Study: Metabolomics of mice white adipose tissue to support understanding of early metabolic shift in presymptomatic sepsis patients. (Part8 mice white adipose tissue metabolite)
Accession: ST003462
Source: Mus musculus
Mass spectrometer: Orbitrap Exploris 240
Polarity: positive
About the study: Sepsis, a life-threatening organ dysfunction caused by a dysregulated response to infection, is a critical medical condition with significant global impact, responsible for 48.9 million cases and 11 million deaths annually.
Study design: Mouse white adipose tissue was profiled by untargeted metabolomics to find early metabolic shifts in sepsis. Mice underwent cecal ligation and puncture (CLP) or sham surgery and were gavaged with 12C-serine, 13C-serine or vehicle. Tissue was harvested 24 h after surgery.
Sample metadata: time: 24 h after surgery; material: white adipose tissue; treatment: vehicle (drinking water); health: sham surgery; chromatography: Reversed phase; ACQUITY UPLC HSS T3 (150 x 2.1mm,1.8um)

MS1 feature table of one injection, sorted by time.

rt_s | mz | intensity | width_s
499 | 167.143 | 3.8e5 | 3
499 | 567.364 | 2.5e5 | 3
499 | 711.942 | 2.3e5 | 8
499 | 267.157 | 2.1e5 | 4
499 | 221.190 | 1.1e5 | 14
499 | 111.080 | 1.0e5 | 5
500 | 121.101 | 2.8e5 | 8
500 | 279.195 | 2.8e5 | 3
500 | 149.132 | 2.4e5 | 7
500 | 151.148 | 2.0e5 | 7
500 | 223.206 | 2.0e5 | 7
500 | 208.206 | 1.9e5 | 5
500 | 258.243 | 1.5e5 | 5
500 | 285.206 | 1.0e5 | 4
501 | 153.127 | 6.4e5 | 4
501 | 95.086 | 4.8e5 | 4
501 | 337.271 | 3.6e5 | 13
501 | 265.156 | 3.0e5 | 7
501 | 244.227 | 2.8e5 | 4
501 | 107.085 | 2.3e5 | 9
501 | 419.316 | 2.1e5 | 57
501 | 245.100 | 2.0e5 | 58
501 | 348.217 | 1.8e5 | 3
501 | 97.065 | 1.5e5 | 40
501 | 183.078 | 1.4e5 | 43
501 | 99.080 | 1.1e5 | 12
501 | 139.112 | 1.1e5 | 26
501 | 183.138 | 1.0e5 | 5
501 | 189.978 | 9.8e4 | 4
501 | 310.201 | 7.1e5 | 3
501 | 237.185 | 3.2e5 | 7
501 | 315.157 | 2.8e5 | 3
501 | 964.584 | 2.6e5 | 3
501 | 313.237 | 1.6e5 | 8
501 | 478.316 | 1.5e5 | 3
501 | 225.132 | 1.1e5 | 37
501 | 98.079 | 1.0e5 | 4
501 | 399.235 | 1.0e5 | 14
501 | 120.102 | 9.7e4 | 39
501 | 128.107 | 9.5e4 | 29
501 | 282.883 | 9.4e4 | 4
501 | 281.210 | 7.9e4 | 3
502 | 876.531 | 8.0e5 | 3
502 | 221.117 | 5.8e5 | 3
502 | 920.557 | 4.6e5 | 3
502 | 307.248 | 2.8e5 | 5
502 | 277.180 | 2.7e5 | 5
502 | 115.039 | 2.4e5 | 5
502 | 460.781 | 2.2e5 | 10
502 | 394.743 | 2.0e5 | 3
502 | 378.813 | 1.3e5 | 51
502 | 512.795 | 1.3e5 | 9
502 | 300.202 | 1.0e5 | 36
503 | 175.096 | 7.8e5 | 3
503 | 403.256 | 6.1e5 | 4
503 | 269.173 | 5.0e5 | 3
503 | 101.023 | 4.9e5 | 3
503 | 211.169 | 4.6e5 | 9
503 | 119.034 | 4.4e5 | 3
503 | 392.243 | 2.9e5 | 3
503 | 253.141 | 2.7e5 | 3
503 | 416.756 | 2.7e5 | 3
503 | 157.086 | 2.0e5 | 4
503 | 222.113 | 1.7e5 | 57
503 | 315.289 | 1.1e5 | 8
503 | 239.127 | 9.5e4 | 3
503 | 480.296 | 6.4e5 | 3
503 | 436.269 | 4.3e5 | 3
503 | 358.222 | 1.5e5 | 3
503 | 173.117 | 1.3e5 | 30
503 | 158.096 | 9.8e4 | 27
503 | 289.179 | 9.0e4 | 6
504 | 281.174 | 1.1e5 | 3
504 | 190.077 | 1.1e5 | 12
504 | 299.258 | 1.0e5 | 29
504 | 265.215 | 9.2e4 | 5
504 | 137.096 | 8.7e4 | 35
505 | 367.257 | 4.0e5 | 3
505 | 295.226 | 1.5e5 | 9
505 | 233.154 | 1.2e5 | 4
505 | 163.112 | 8.2e4 | 5
506 | 297.204 | 5.6e5 | 61
506 | 330.227 | 3.3e5 | 3
506 | 296.222 | 3.3e5 | 3
506 | 86.060 | 2.6e5 | 4
506 | 216.196 | 2.1e5 | 3
506 | 84.081 | 1.2e5 | 23
506 | 725.521 | 1.1e5 | 10
506 | 654.259 | 1.1e5 | 22
506 | 104.071 | 1.0e5 | 4
506 | 151.112 | 9.4e4 | 28
507 | 205.159 | 7.0e5 | 3
507 | 183.102 | 5.1e5 | 4
507 | 368.301 | 4.6e5 | 3
507 | 256.191 | 4.3e5 | 3
507 | 135.080 | 3.8e5 | 4
507 | 165.091 | 2.5e5 | 4
507 | 304.248 | 2.1e5 | 59
507 | 485.811 | 1.7e5 | 52
507 | 450.771 | 1.3e5 | 8
507 | 119.086 | 7.9e4 | 6
507 | 265.180 | 2.4e5 | 4
507 | 315.157 | 1.8e5 | 3
507 | 227.128 | 1.3e5 | 40
508 | 301.249 | 6.8e5 | 3
508 | 289.194 | 2.7e5 | 3
508 | 263.889 | 1.2e5 | 51
508 | 111.080 | 9.7e4 | 20
508 | 255.158 | 8.5e4 | 22
508 | 364.834 | 8.4e4 | 20
508 | 149.961 | 7.7e4 | 7
509 | 331.188 | 7.8e5 | 3
509 | 165.055 | 4.5e5 | 3
509 | 197.081 | 2.8e5 | 3
509 | 211.206 | 1.1e5 | 20
509 | 163.148 | 9.3e4 | 6
509 | 451.273 | 7.7e4 | 3
509 | 287.269 | 6.2e4 | 6
509 | 253.143 | 3.6e5 | 5
509 | 280.162 | 1.1e5 | 29
509 | 211.133 | 9.2e4 | 28
509 | 281.912 | 8.1e4 | 15
509 | 136.990 | 6.8e4 | 5
510 | 365.278 | 7.2e5 | 4
510 | 240.232 | 3.8e5 | 3
510 | 293.175 | 1.6e5 | 6
511 | 186.185 | 3.7e5 | 3
511 | 279.195 | 1.4e5 | 5
511 | 72.044 | 9.1e4 | 20
511 | 366.865 | 8.8e4 | 23
511 | 316.321 | 8.6e4 | 4
511 | 280.248 | 7.8e5 | 4
511 | 238.144 | 6.5e5 | 3
511 | 263.222 | 5.3e5 | 4
511 | 294.206 | 4.1e5 | 3
511 | 315.135 | 3.3e5 | 3
511 | 88.112 | 1.2e5 | 51
511 | 175.112 | 1.2e5 | 4
511 | 311.127 | 9.2e4 | 3
511 | 282.883 | 8.5e4 | 15
511 | 372.893 | 7.9e4 | 5
511 | 98.079 | 6.9e4 | 4
512 | 320.243 | 3.7e5 | 6
512 | 313.237 | 1.4e5 | 7
512 | 704.009 | 1.3e5 | 17
512 | 303.217 | 1.2e5 | 3
512 | 103.075 | 1.2e5 | 14
512 | 215.164 | 1.0e5 | 5
512 | 207.159 | 8.0e4 | 3
513 | 230.211 | 3.9e5 | 4
513 | 327.253 | 1.6e5 | 5
513 | 335.219 | 1.2e5 | 5
513 | 309.242 | 1.1e5 | 6
513 | 253.214 | 2.5e5 | 8
513 | 594.396 | 2.0e5 | 3
513 | 367.245 | 1.8e5 | 7
513 | 273.206 | 1.3e5 | 5
513 | 565.567 | 7.2e4 | 7
514 | 382.296 | 1.6e5 | 3
514 | 281.173 | 9.6e4 | 6
514 | 219.195 | 9.1e4 | 3
514 | 144.066 | 6.9e4 | 11
515 | 339.217 | 1.1e5 | 3
515 | 581.356 | 1.0e5 | 3
515 | 97.101 | 8.6e4 | 9
515 | 354.270 | 7.9e4 | 5
515 | 174.128 | 1.6e5 | 57
515 | 537.330 | 1.1e5 | 3
515 | 559.342 | 1.1e5 | 3
515 | 287.149 | 7.8e4 | 10
515 | 288.253 | 7.7e4 | 4
515 | 263.200 | 7.2e4 | 5
515 | 267.231 | 6.5e4 | 6
516 | 414.228 | 1.4e5 | 3
516 | 285.298 | 6.4e4 | 4
517 | 241.216 | 1.9e5 | 16
517 | 167.091 | 2.3e5 | 60
517 | 146.974 | 9.5e4 | 22
517 | 70.065 | 7.9e4 | 14
518 | 190.077 | 9.4e4 | 14
518 | 114.066 | 6.9e4 | 6
519 | 247.167 | 1.5e5 | 3
519 | 89.085 | 7.1e4 | 4
519 | 99.080 | 6.8e4 | 13
519 | 221.190 | 6.2e4 | 5
519 | 255.122 | 1.7e5 | 3
519 | 337.246 | 1.3e5 | 6
519 | 150.112 | 6.5e4 | 8
520 | 267.157 | 7.4e5 | 3
520 | 189.112 | 6.9e5 | 3
520 | 129.055 | 5.7e5 | 3
520 | 101.060 | 3.4e5 | 5
520 | 316.321 | 1.9e5 | 3
520 | 296.899 | 8.3e4 | 8
520 | 96.044 | 6.6e4 | 8
521 | 437.194 | 1.6e5 | 4
521 | 281.138 | 1.5e5 | 4
521 | 130.086 | 1.4e5 | 52
521 | 703.508 | 1.2e5 | 22
521 | 323.222 | 1.1e5 | 3
